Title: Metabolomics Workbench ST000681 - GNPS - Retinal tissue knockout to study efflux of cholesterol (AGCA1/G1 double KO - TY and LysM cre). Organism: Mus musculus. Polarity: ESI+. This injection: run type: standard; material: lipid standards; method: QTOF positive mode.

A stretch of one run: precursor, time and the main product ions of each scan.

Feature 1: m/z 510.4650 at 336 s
59.0619 / 648
88.1140 / 18
109.0205 / 9
119.0251 / 30
129.0557 / 14
149.0196 / 19
149.1258 / 11
182.1138 / 30
184.0692 / 52
184.0806 / 30
241.1013 / 11
301.1411 / 9
343.2307 / 13
362.8280 / 10
410.4032 / 10
452.4067 / 46
469.3318 / 120
492.3356 / 15
493.2411 / 15
493.2740 / 12
493.4073 / 54
510.4591 / 999

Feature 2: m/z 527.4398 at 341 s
59.0624 / 939
123.1201 / 19
129.0975 / 95
132.1349 / 38
527.4457 / 999

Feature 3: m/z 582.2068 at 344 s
223.0609 / 23
225.0398 / 13
237.0784 / 999
252.1938 / 11
255.2267 / 16
283.2652 / 18
299.0582 / 12
301.1384 / 33
302.1456 / 38
303.1510 / 41
304.1457 / 14
311.0949 / 94
371.1036 / 13
385.1046 / 12
533.1578 / 140
564.4400 / 15
565.4121 / 12
580.3503 / 12
582.2086 / 525

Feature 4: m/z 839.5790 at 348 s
146.0439 / 12
449.3563 / 20
547.4022 / 16
564.4340 / 17
569.3849 / 151
579.5338 / 999
822.5486 / 112
839.5774 / 170

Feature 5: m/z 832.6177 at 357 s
184.0728 / 220
547.3427 / 13
562.3603 / 9
732.4539 / 13
732.5517 / 638
814.6131 / 11
832.6190 / 999

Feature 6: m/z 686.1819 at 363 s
149.0228 / 340
167.0320 / 109
205.0862 / 70
223.0621 / 174
225.0430 / 71
261.1403 / 17
279.1581 / 237
281.0482 / 19
285.0102 / 121
297.0820 / 128
299.0593 / 270
303.0208 / 15
355.0694 / 955
359.0233 / 41
371.1014 / 910
373.0810 / 132
391.2867 / 478
429.0871 / 128
447.0981 / 40
489.0502 / 24
669.1606 / 49
686.1835 / 999

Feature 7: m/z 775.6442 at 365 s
184.0729 / 226
556.5063 / 30
680.4995 / 40
699.5770 / 13
717.5901 / 999
739.5742 / 59
775.6438 / 173

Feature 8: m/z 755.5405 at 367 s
162.9550 / 18
184.0737 / 67
185.0771 / 31
186.0776 / 25
458.2439 / 8
517.3073 / 15
572.4796 / 22
696.4697 / 248
702.5909 / 8
720.6013 / 762
723.6030 / 11
755.5486 / 999

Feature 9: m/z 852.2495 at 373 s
223.0634 / 28
297.0842 / 31
299.0615 / 78
355.0689 / 296
356.0714 / 64
357.0690 / 93
359.0291 / 80
371.0996 / 261
372.1000 / 55
373.0958 / 116
429.0888 / 114
431.0874 / 43
445.1174 / 160
446.1197 / 31
447.1183 / 77
503.1043 / 47
519.1345 / 33
782.5679 / 90
815.2155 / 121
817.2114 / 111
850.2531 / 999
852.2455 / 883

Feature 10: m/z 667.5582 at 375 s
59.0630 / 85
253.2502 / 11
301.1411 / 304
552.5076 / 14
579.2938 / 56
579.3365 / 16
579.4252 / 12
579.5331 / 999
667.5618 / 477

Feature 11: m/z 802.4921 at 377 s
207.9976 / 80
463.2146 / 18
532.2399 / 25
579.5368 / 180
601.5194 / 32
699.4899 / 29
715.4569 / 45
764.5374 / 22
786.5267 / 999
802.4971 / 119

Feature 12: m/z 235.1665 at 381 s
57.0733 / 215
101.0603 / 73
121.0228 / 11
121.0344 / 42
123.0434 / 32
149.0223 / 999
179.1088 / 215
181.9804 / 39
194.1370 / 27
205.1726 / 69
206.9948 / 62
235.1705 / 529

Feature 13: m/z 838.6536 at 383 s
88.1137 / 13
149.0229 / 17
184.0718 / 71
210.9771 / 39
279.1581 / 11
327.2812 / 14
391.2859 / 73
413.2629 / 29
454.2979 / 44
519.2454 / 13
579.5329 / 18
580.5463 / 14
731.6129 / 12
733.4860 / 24
784.4168 / 13
784.5837 / 618
789.5021 / 999
789.6052 / 22
838.6606 / 110

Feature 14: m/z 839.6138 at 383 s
184.0730 / 51
210.9726 / 23
279.1558 / 11
327.2939 / 12
391.2897 / 55
413.2626 / 32
454.3014 / 38
463.2120 / 12
477.2279 / 12
579.5292 / 79
580.5385 / 13
733.4623 / 27
784.4922 / 15
784.5880 / 510
786.9785 / 10
789.4986 / 999
789.5895 / 11
789.6727 / 22
839.6198 / 159

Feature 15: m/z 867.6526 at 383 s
59.0626 / 63
184.0718 / 15
391.2861 / 39
413.2588 / 10
454.2973 / 10
454.3138 / 13
463.2094 / 12
569.1790 / 14
579.5331 / 95
580.5451 / 14
784.5861 / 344
789.5047 / 565
789.5959 / 18
807.0208 / 11
809.6031 / 999
838.6577 / 105
838.7005 / 28
839.5552 / 14
839.6345 / 173
839.7548 / 10
867.6530 / 183

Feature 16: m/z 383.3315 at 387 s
59.0628 / 51
87.0466 / 52
127.0839 / 31
149.0224 / 543
157.0982 / 54
159.1097 / 70
167.0343 / 24
181.0535 / 33
241.1168 / 48
279.0907 / 160
301.1397 / 649
337.2083 / 470
337.3085 / 79
349.2180 / 34
349.2352 / 23
366.1351 / 35
366.1560 / 35
366.2083 / 69
366.2265 / 69
366.2642 / 999
366.3574 / 35
383.3298 / 920

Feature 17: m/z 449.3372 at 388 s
59.0629 / 564
189.0175 / 13
279.0979 / 10
301.1414 / 120
337.2230 / 12
366.2459 / 12
366.2675 / 45
383.2489 / 21
383.3353 / 101
396.2716 / 23
411.9501 / 10
413.2668 / 999
413.3998 / 11
449.3383 / 194

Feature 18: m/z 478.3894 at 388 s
88.0779 / 15
88.1129 / 999
301.1418 / 111
337.2207 / 20
366.2361 / 12
366.2669 / 35
383.2472 / 10
383.2859 / 10
383.3301 / 87
396.2728 / 18
413.2683 / 989
449.3372 / 298
478.3897 / 168

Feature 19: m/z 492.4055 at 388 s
102.1280 / 208
149.0247 / 18
301.1343 / 67
301.1521 / 60
337.2132 / 26
363.1666 / 30
366.2381 / 22
366.2633 / 65
383.1663 / 14
383.2354 / 14
383.3282 / 65
383.3476 / 29
396.2643 / 21
411.9625 / 15
413.2681 / 999
413.3232 / 17
419.2249 / 15
449.2389 / 14
449.3389 / 428
475.2975 / 22
478.3046 / 44
478.3933 / 425

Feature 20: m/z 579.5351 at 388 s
57.0717 / 5
71.0872 / 6
95.0862 / 5
253.2525 / 21
301.1408 / 164
363.1754 / 7
383.3344 / 9
413.2665 / 128
449.3387 / 43
475.2990 / 8
478.3918 / 54
492.4019 / 14
577.6859 / 6
579.5361 / 999

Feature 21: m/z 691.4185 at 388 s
253.2548 / 15
301.1410 / 212
413.2672 / 259
449.3412 / 23
478.3891 / 27
492.4099 / 10
579.5359 / 999
691.4271 / 47

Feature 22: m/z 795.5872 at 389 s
579.5343 / 999
764.5462 / 120
778.5607 / 137
795.5878 / 97

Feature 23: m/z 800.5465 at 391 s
222.0131 / 145
391.2869 / 11
392.2863 / 18
393.2964 / 9
579.5333 / 708
593.5530 / 25
601.5197 / 19
699.4913 / 20
778.5627 / 110
800.5403 / 999

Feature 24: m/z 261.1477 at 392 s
56.9677 / 92
98.9780 / 325
99.9826 / 122
116.9903 / 44
124.1245 / 45
128.9540 / 46
132.1393 / 188
137.0685 / 191
140.9985 / 388
166.1351 / 210
178.0425 / 109
187.0842 / 168
249.1874 / 999
249.2216 / 193

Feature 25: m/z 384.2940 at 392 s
57.0365 / 63
59.0516 / 447
117.0929 / 67
121.0623 / 36
173.0357 / 85
175.1303 / 407
233.1777 / 86
261.0978 / 39
261.1302 / 59
261.1441 / 39
285.1709 / 82
301.1466 / 42
302.1475 / 217
309.2266 / 999
326.1800 / 58
326.1991 / 44
326.2482 / 66
326.2602 / 102
326.2807 / 44
367.2687 / 907
367.2937 / 60
384.2964 / 124

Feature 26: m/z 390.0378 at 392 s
89.1162 / 25
175.1297 / 319
233.1767 / 268
249.1792 / 41
251.1918 / 96
261.1173 / 161
261.1811 / 28
285.1684 / 72
302.1264 / 45
302.1435 / 252
309.2224 / 999
326.1876 / 63
326.2093 / 47
326.2845 / 31
326.3368 / 47
326.3852 / 172
367.2532 / 164
367.2718 / 933
384.2085 / 119
384.2384 / 178
384.3052 / 199
384.3359 / 851

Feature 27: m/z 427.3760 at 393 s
149.0222 / 999
167.0329 / 94
191.0680 / 19
239.1476 / 26
279.1519 / 42
279.1695 / 56
367.2703 / 10
384.3474 / 39
391.2844 / 409
407.3443 / 18
424.2203 / 18
424.2882 / 104
424.3351 / 22
424.3782 / 25

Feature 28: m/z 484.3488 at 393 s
87.0436 / 44
101.0580 / 53
131.0727 / 29
149.0231 / 999
167.0338 / 177
203.1202 / 90
217.1528 / 37
239.1550 / 42
279.1573 / 263
309.2193 / 53
315.2458 / 35
391.2866 / 832
407.3189 / 30
410.2725 / 51
410.2949 / 46
424.2492 / 31
424.2898 / 195
424.3657 / 31
427.2735 / 103
427.3220 / 127
427.3691 / 46
467.3165 / 130

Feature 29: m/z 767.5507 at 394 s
184.0730 / 171
253.2545 / 18
327.2962 / 14
391.2809 / 42
407.2478 / 14
424.3026 / 18
484.3489 / 17
506.4874 / 10
506.5036 / 11
546.4857 / 41
579.5344 / 999
580.5365 / 85
581.5432 / 70
582.5469 / 220
694.5415 / 137
694.5891 / 10
734.5717 / 584
734.6542 / 12
767.5453 / 265

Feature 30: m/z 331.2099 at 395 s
91.0551 / 24
92.0568 / 14
149.0233 / 57
150.0266 / 27
151.0274 / 13
205.0842 / 15
206.0797 / 16
279.0917 / 16
279.1676 / 25
289.1982 / 23
301.1395 / 999
307.2054 / 39
309.2030 / 13
314.1447 / 17
324.1749 / 13
324.2290 / 57
324.3281 / 105
331.2079 / 294

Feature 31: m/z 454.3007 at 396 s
87.0429 / 80
101.0571 / 194
159.0677 / 86
231.1576 / 107
279.1785 / 108
301.1407 / 724
309.2147 / 93
331.2115 / 401
335.1259 / 174
337.2184 / 241
337.2318 / 154
338.2191 / 229
338.3392 / 238
347.2458 / 99
354.2451 / 445
382.2418 / 163
382.2626 / 140
382.2824 / 255
382.3085 / 98
396.2613 / 477
413.2661 / 999
454.2983 / 656

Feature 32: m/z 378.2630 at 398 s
100.1124 / 200
169.0502 / 71
197.0985 / 230
213.1060 / 106
235.1488 / 56
235.1639 / 56
235.1711 / 219
239.1055 / 28
239.1440 / 470
257.1376 / 29
285.1310 / 92
298.0669 / 157
303.1462 / 999
317.1209 / 518
317.1719 / 32
317.1878 / 113
317.2086 / 243

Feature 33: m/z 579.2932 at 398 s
253.2507 / 13
301.1404 / 803
303.1428 / 13
413.2675 / 999
579.2944 / 77

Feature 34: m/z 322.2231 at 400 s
57.0402 / 23
57.0699 / 17
88.1127 / 16
97.0647 / 30
113.0617 / 32
115.0782 / 60
140.0421 / 16
140.0848 / 33
149.0217 / 999
151.1033 / 25
163.0404 / 17
164.1145 / 22
171.1043 / 15
182.0763 / 27
182.1239 / 68
182.1661 / 242
209.0958 / 15
239.1470 / 65
256.9983 / 22
262.9790 / 89
305.1758 / 35
305.2721 / 35

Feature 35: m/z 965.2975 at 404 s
59.0625 / 68
223.0639 / 8
285.0118 / 12
297.0818 / 8
299.0615 / 30
355.0680 / 130
359.0281 / 39
371.0999 / 140
373.0752 / 11
429.0895 / 102
445.1198 / 74
503.1115 / 16
519.1447 / 12
579.5302 / 208
601.5156 / 13
694.5373 / 31
699.4966 / 63
889.2327 / 75
924.2753 / 556
965.2994 / 999

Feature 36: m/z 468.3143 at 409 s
87.0440 / 20
101.0596 / 15
115.0750 / 15
133.0876 / 31
159.0673 / 16
175.1325 / 25
177.1084 / 18
203.1261 / 24
217.1351 / 24
283.1750 / 96
301.1408 / 999
351.2379 / 57
361.2334 / 14
379.2271 / 49
396.2609 / 470
396.3635 / 24
396.4111 / 33
451.2938 / 17
451.3643 / 21
451.4415 / 20
451.4642 / 23
468.3141 / 384

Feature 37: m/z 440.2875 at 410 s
59.0532 / 76
87.0433 / 113
101.0596 / 52
115.0741 / 100
149.0226 / 999
173.1155 / 36
175.1315 / 58
175.1413 / 40
180.9794 / 32
203.1311 / 88
217.1360 / 31
231.1584 / 33
261.1720 / 50
279.1664 / 45
309.1319 / 85
309.1972 / 43
309.2280 / 112
395.2626 / 37
405.2981 / 45
423.2404 / 47
423.2661 / 77
440.2824 / 615

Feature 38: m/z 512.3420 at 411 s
59.0638 / 56
87.0416 / 66
101.0611 / 73
133.0856 / 97
175.1280 / 84
217.1444 / 77
307.1104 / 81
327.2038 / 215
363.1814 / 142
419.2412 / 151
425.3091 / 74
440.2941 / 652
440.3411 / 84
453.3000 / 387
470.2411 / 69
470.2864 / 80
470.3299 / 999
475.2811 / 62
475.3030 / 213
492.3068 / 87
492.4047 / 858
512.3425 / 939

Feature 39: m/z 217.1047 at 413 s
71.9482 / 14
98.9766 / 16
129.0709 / 14
132.9854 / 14
133.9736 / 14
143.1165 / 98
143.1548 / 408
149.0215 / 999
152.1957 / 10
155.0691 / 30
162.1290 / 31
167.0349 / 11
173.0819 / 27
176.0216 / 11
181.9744 / 17
188.0688 / 11
205.0237 / 18
205.1642 / 29
217.1027 / 109

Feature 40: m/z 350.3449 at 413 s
86.0980 / 68
143.1087 / 94
143.1547 / 282
149.0230 / 749
155.0700 / 98
173.0850 / 88
173.1166 / 177
176.0173 / 67
217.1060 / 226
217.1228 / 66
217.1510 / 66
217.1670 / 83
231.1549 / 153
247.1489 / 106
279.1632 / 122
289.2002 / 152
307.2145 / 157
324.1693 / 81
324.1974 / 202
324.2392 / 353
324.3209 / 523
350.3436 / 999

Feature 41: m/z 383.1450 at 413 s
59.0643 / 70
87.0421 / 67
115.0795 / 84
149.0219 / 318
151.0935 / 61
173.0837 / 75
173.1186 / 75
203.1236 / 81
217.0996 / 175
271.1998 / 70
289.1988 / 73
301.1412 / 929
307.1758 / 62
307.2129 / 122
324.1715 / 64
324.1946 / 96
324.2244 / 50
324.2430 / 122
324.3274 / 610
333.3144 / 88
350.2694 / 67
350.3425 / 999

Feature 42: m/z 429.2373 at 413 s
59.0629 / 50
147.1161 / 20
149.0242 / 59
159.1129 / 27
191.1239 / 24
217.1033 / 39
267.1669 / 21
289.1943 / 38
301.1417 / 626
307.1783 / 29
307.2173 / 103
324.2038 / 25
324.2263 / 58
324.3243 / 158
350.2135 / 36
350.3433 / 440
383.1547 / 62
383.1981 / 40
383.2665 / 71
383.2920 / 31
383.3304 / 999
429.2426 / 510

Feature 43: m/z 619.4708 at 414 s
167.0539 / 44
223.0634 / 34
251.1237 / 37
299.0614 / 292
301.1428 / 62
350.3404 / 46
383.3261 / 103
415.0201 / 40
415.0399 / 84
429.2252 / 23
429.2448 / 88
429.3202 / 39
478.2537 / 48
478.3303 / 27
478.3873 / 999
503.1042 / 104
519.1441 / 112
535.9767 / 29
536.1635 / 297
536.2080 / 18
536.4716 / 27
619.4682 / 253

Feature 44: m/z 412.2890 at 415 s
59.0521 / 297
87.0449 / 139
117.0897 / 76
175.1312 / 250
203.1283 / 136
233.1801 / 102
261.1045 / 54
261.1338 / 84
309.2252 / 93
317.1151 / 131
317.1887 / 59
317.2283 / 68
337.2199 / 534
354.2019 / 54
354.2192 / 66
354.2469 / 287
354.2755 / 123
354.3230 / 63
367.2715 / 140
377.2497 / 56
395.2646 / 741
412.2888 / 999

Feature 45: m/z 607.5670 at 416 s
203.1335 / 11
292.9771 / 10
309.2339 / 10
317.1155 / 13
337.2176 / 46
337.2328 / 14
354.1934 / 11
354.2418 / 17
354.2633 / 20
367.2680 / 17
395.2622 / 141
395.2989 / 19
412.2325 / 12
412.2907 / 188
447.9019 / 10
449.2631 / 11
449.3394 / 999
607.5665 / 281

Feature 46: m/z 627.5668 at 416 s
59.0617 / 100
253.2509 / 25
277.2152 / 15
295.2355 / 16
337.2207 / 37
354.2524 / 30
354.2810 / 20
367.2682 / 15
395.2625 / 148
412.2928 / 195
449.3379 / 999
607.3801 / 97
607.4104 / 16
607.4707 / 65
607.5002 / 34
607.5649 / 555
610.5275 / 13
627.5698 / 147

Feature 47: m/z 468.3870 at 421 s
59.0508 / 41
101.0622 / 37
133.0854 / 75
149.0222 / 999
150.0258 / 395
151.0260 / 217
167.0334 / 124
168.0351 / 69
169.0375 / 78
177.1134 / 34
181.0648 / 26
224.1050 / 22
279.1569 / 190
280.1603 / 36
281.1663 / 95
283.1708 / 108
391.2862 / 816
391.3246 / 34
393.2096 / 64
393.2449 / 41
393.2918 / 315
468.3925 / 71

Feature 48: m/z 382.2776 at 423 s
57.0355 / 32
59.0504 / 89
87.0453 / 135
101.0621 / 43
115.0747 / 111
123.0796 / 20
132.1340 / 63
149.0228 / 999
173.1182 / 72
181.9881 / 90
203.1331 / 43
205.0889 / 138
231.1558 / 74
249.1539 / 19
249.1951 / 29
313.1433 / 199
313.1682 / 32
313.2857 / 118
347.2337 / 45
365.2223 / 75
365.2550 / 52
382.2787 / 240

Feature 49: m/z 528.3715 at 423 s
149.0235 / 198
173.0779 / 131
175.1354 / 144
181.9758 / 125
191.1185 / 137
203.1246 / 252
205.0818 / 190
217.1360 / 170
231.1665 / 233
313.1508 / 188
313.2053 / 211
313.3344 / 164
365.2231 / 165
365.2541 / 127
382.2337 / 326
382.2616 / 361
382.2804 / 518
396.2540 / 999
396.2903 / 158
440.2669 / 139
440.2910 / 588
440.3215 / 837

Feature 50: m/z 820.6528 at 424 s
146.9803 / 20
184.0730 / 113
579.5349 / 78
601.5191 / 151
725.5123 / 230
762.6014 / 860
784.5858 / 999
820.6580 / 231

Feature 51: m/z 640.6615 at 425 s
88.1127 / 66
89.1153 / 11
264.2682 / 64
265.2721 / 13
516.5140 / 12
534.5263 / 121
535.5281 / 59
552.5358 / 42
553.5443 / 17
611.5910 / 999

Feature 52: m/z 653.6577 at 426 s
102.1280 / 75
264.2682 / 176
265.2722 / 24
282.2770 / 22
516.5133 / 29
534.5237 / 355
535.5251 / 81
536.5327 / 11
552.5372 / 173
553.5394 / 34
611.5901 / 999
640.6427 / 334
653.6510 / 128

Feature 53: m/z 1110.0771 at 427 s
301.1410 / 6
557.5413 / 21
558.5435 / 556
559.5471 / 11
574.5184 / 127
852.6686 / 42
1106.5289 / 6
1110.0725 / 999

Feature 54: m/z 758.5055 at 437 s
164.0075 / 19
579.5388 / 88
601.5192 / 109
699.4967 / 109
715.4611 / 17
742.5380 / 999
758.5079 / 179

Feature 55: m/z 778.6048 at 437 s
59.0618 / 15
184.0701 / 15
463.2131 / 22
488.2421 / 13
491.3405 / 21
579.5346 / 310
593.5409 / 12
601.5174 / 84
699.4937 / 87
715.4578 / 60
720.5607 / 70
742.5369 / 999
743.4645 / 16
743.6271 / 35
758.2159 / 12
758.4033 / 11
758.5062 / 670
758.6135 / 26
758.6503 / 17
761.6216 / 16
776.5241 / 19
778.6101 / 630

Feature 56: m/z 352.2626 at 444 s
59.0499 / 17
74.0973 / 175
87.0470 / 12
115.0755 / 19
149.0232 / 44
175.1311 / 16
279.0970 / 11
301.1412 / 999
337.2169 / 72

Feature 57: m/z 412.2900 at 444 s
59.0514 / 38
59.0619 / 11
87.0452 / 19
117.0922 / 18
149.0220 / 25
175.1319 / 39
203.1279 / 29
221.1426 / 16
233.1777 / 21
261.1708 / 13
300.1838 / 16
300.2180 / 14
301.1421 / 999
309.2256 / 17
335.2169 / 15
337.2193 / 81
352.1852 / 28
352.2337 / 189
352.3578 / 276
367.2665 / 30
395.2683 / 122
412.2899 / 205

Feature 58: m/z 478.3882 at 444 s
88.1129 / 852
301.1412 / 185
352.2364 / 22
352.3594 / 31
395.2659 / 32
412.2937 / 39
413.2669 / 999
478.3914 / 157

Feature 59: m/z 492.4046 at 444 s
102.1278 / 272
149.0280 / 12
301.1418 / 145
337.2051 / 14
352.2419 / 23
352.3446 / 14
352.3645 / 21
363.1665 / 11
391.2729 / 13
395.2615 / 20
395.2770 / 34
411.9726 / 11
412.2921 / 52
412.3217 / 15
413.1656 / 12
413.2679 / 999
413.3275 / 12
475.3103 / 25
478.2524 / 19
478.3323 / 19
478.3887 / 370

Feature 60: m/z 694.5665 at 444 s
253.2530 / 13
301.1413 / 12
407.2556 / 23
413.2662 / 113
478.3881 / 39
579.5360 / 999
677.5130 / 11

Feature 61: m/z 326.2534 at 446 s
57.0364 / 15
59.0517 / 296
88.1117 / 37
117.0932 / 49
149.0230 / 999
149.0494 / 12
175.1333 / 70
205.0848 / 64
233.1783 / 30
251.2008 / 21
279.1581 / 27
285.1634 / 22
303.1744 / 11
309.2260 / 474
313.1471 / 69
313.1699 / 55
313.2297 / 17
317.0841 / 17
317.1186 / 80
317.1683 / 29
317.2010 / 43
317.2198 / 17

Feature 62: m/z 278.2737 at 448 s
88.1107 / 65
97.0650 / 17
98.9806 / 64
128.9481 / 20
132.1427 / 99
149.0217 / 999
158.0147 / 278
158.9615 / 11
163.0610 / 11
163.9833 / 11
166.1364 / 78
176.0236 / 96
181.9748 / 35
193.1103 / 72
205.0275 / 37
205.0427 / 25
206.0180 / 25
249.1887 / 143
249.2210 / 41
249.2510 / 27

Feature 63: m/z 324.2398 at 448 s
57.0353 / 27
59.0494 / 50
87.0447 / 58
115.0741 / 83
149.0225 / 620
150.0256 / 729
151.0273 / 999
152.0990 / 24
173.1140 / 21
176.0212 / 44
192.0771 / 20
205.0846 / 43
206.0889 / 92
207.0882 / 126
231.1517 / 22
261.2519 / 26
278.1606 / 21
279.1775 / 20
281.1642 / 167
289.1981 / 32
307.1758 / 22
307.2100 / 66
